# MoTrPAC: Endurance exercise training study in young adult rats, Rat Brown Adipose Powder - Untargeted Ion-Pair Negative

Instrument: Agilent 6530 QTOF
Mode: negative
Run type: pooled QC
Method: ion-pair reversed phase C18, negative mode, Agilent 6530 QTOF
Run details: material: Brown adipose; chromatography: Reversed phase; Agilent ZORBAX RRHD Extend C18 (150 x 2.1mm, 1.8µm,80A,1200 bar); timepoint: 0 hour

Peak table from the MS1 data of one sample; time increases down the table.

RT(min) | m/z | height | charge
0.18 | 616.918 | 2.7e3 | -
0.18 | 458.967 | 1.9e3 | -
0.25 | 476.967 | 2.1e3 | -
0.32 | 119.036 | 3.1e3 | -
0.35 | 492.951 | 2.4e3 | -
0.37 | 540.966 | 2.4e3 | -
0.38 | 318.978 | 1.9e3 | -
0.43 | 640.954 | 2.0e3 | -
0.47 | 552.891 | 2.1e3 | -
0.56 | 452.912 | 2.0e3 | -
0.56 | 628.877 | 1.9e3 | -
0.66 | 558.958 | 2.6e3 | -
0.66 | 562.986 | 2.1e3 | -
0.70 | 616.929 | 2.7e3 | -
0.73 | 492.944 | 2.3e3 | -
0.75 | 452.916 | 2.2e3 | -
0.76 | 1051.945 | 9.1e3 | -
0.76 | 1155.977 | 8.8e3 | -
0.76 | 1079.940 | 3.5e3 | -
0.78 | 538.997 | 2.9e3 | -
0.78 | 552.893 | 2.2e3 | -
0.78 | 674.943 | 2.2e3 | -
0.85 | 347.012 | 2.0e3 | -
0.93 | 482.982 | 2.7e3 | -
0.93 | 616.930 | 2.3e3 | -
0.93 | 216.854 | 2.1e3 | -
0.98 | 116.929 | 9.5e3 | -
1.00 | 848.994 | 5.7e3 | -
1.00 | 602.983 | 4.6e3 | -
1.00 | 826.994 | 4.0e3 | -
1.01 | 1130.954 | 4.4e3 | -
1.01 | 820.943 | 3.5e3 | -
1.03 | 645.005 | 9.1e3 | -
1.03 | 1010.992 | 7.0e3 | -
1.03 | 651.029 | 6.9e3 | -
1.03 | 383.017 | 4.3e3 | -
1.03 | 1126.958 | 3.4e3 | -
1.05 | 758.963 | 8.6e3 | -
1.05 | 650.031 | 7.7e3 | -
1.05 | 856.944 | 6.5e3 | -
